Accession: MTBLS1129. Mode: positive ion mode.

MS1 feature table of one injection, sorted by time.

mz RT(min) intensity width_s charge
510.215 6.27 8.1e3 3 1
718.879 6.27 6.4e3 2 2
256.128 6.27 6.1e3 2 -
476.498 6.27 6.0e3 2 -
467.205 6.27 5.9e3 3 -
691.460 6.27 5.3e3 3 -
329.208 6.27 5.2e3 3 -
454.788 6.28 3.4e4 2 -
490.223 6.28 2.4e4 3 1
282.277 6.28 2.3e4 3 -
433.232 6.28 2.0e4 3 1
603.297 6.28 1.9e4 2 -
450.357 6.28 1.6e4 3 1
472.212 6.28 1.4e4 3 -
436.495 6.28 9.7e3 2 -
465.277 6.28 9.4e3 3 2
431.186 6.28 7.8e3 3 -
929.548 6.28 7.7e3 2 1
907.575 6.28 1.5e4 2 1
739.903 6.28 1.4e4 2 2
540.315 6.28 8.8e3 5 -
393.236 6.28 7.7e3 3 -
342.516 6.28 5.4e3 2 -
731.919 6.28 4.3e3 2 2
513.264 6.29 3.1e4 2 2
993.121 6.29 1.5e4 2 1
505.279 6.29 1.1e4 2 2
988.069 6.29 7.7e3 2 -
514.260 6.29 5.1e3 2 -
971.595 6.29 1.7e4 3 1
472.769 6.29 1.4e4 3 -
482.735 6.29 1.3e4 4 1
494.517 6.29 1.0e4 2 -
760.932 6.29 8.1e3 3 2
729.418 6.29 5.5e3 4 -
744.953 6.29 4.5e3 3 2
752.941 6.30 1.6e4 3 1
463.764 6.30 1.1e4 3 2
647.435 6.30 9.4e3 4 -
981.627 6.30 8.5e3 2 2
792.430 6.30 8.2e3 3 2
565.315 6.30 7.4e3 5 -
837.841 6.30 6.5e3 2 3
503.279 6.31 2.2e4 3 -
990.119 6.31 1.1e4 2 -
685.391 6.31 9.4e3 3 1
926.518 6.31 8.5e3 4 1
140.543 6.31 7.4e3 4 -
499.471 6.31 2.7e4 3 -
499.581 6.31 2.6e4 3 -
992.241 6.31 2.6e4 2 -
992.111 6.31 2.0e4 2 -
992.397 6.31 1.5e4 2 -
500.984 6.31 1.1e4 2 -
997.672 6.31 8.4e3 3 -
796.973 6.31 8.1e3 3 -
730.408 6.31 8.0e3 4 2
336.220 6.31 7.0e3 4 -
148.532 6.31 6.3e3 5 -
681.424 6.31 6.2e3 1 3
483.239 6.31 6.1e3 3 2
374.688 6.31 5.2e3 5 -
500.858 6.32 3.4e4 3 -
502.106 6.32 3.3e4 3 -
269.643 6.32 2.7e4 3 2
599.690 6.32 2.4e4 2 -
525.300 6.32 2.3e4 3 2
763.263 6.32 2.2e4 2 2
177.957 6.32 1.9e4 5 -
771.965 6.32 1.9e4 2 2
518.732 6.32 1.7e4 5 -
444.368 6.32 1.5e4 2 -
260.159 6.32 1.4e4 3 2
297.146 6.32 1.4e4 4 2
516.048 6.32 1.1e4 2 -
641.367 6.32 1.1e4 3 -
268.318 6.32 9.8e3 3 -
342.336 6.32 9.5e3 4 1
507.554 6.32 9.0e3 2 -
478.551 6.32 8.9e3 2 -
603.411 6.32 8.6e3 5 -
159.947 6.32 8.1e3 5 -
774.466 6.32 5.8e3 2 -
516.648 6.32 5.1e3 1 3
564.770 6.32 5.1e3 4 -
200.972 6.32 4.7e3 6 -
143.952 6.32 4.4e3 3 -
539.286 6.32 4.3e3 2 -
290.175 6.32 4.3e3 4 -
269.647 6.32 2.7e4 5 -
502.286 6.32 2.1e4 4 -
517.312 6.32 2.0e4 3 2
258.643 6.32 2.0e4 3 -
269.160 6.32 1.8e4 4 -
522.796 6.32 1.5e4 3 1
557.797 6.32 1.4e4 4 2
521.638 6.32 1.3e4 3 3
485.776 6.32 1.2e4 2 -
534.791 6.32 1.2e4 4 -
805.463 6.32 1.0e4 4 2
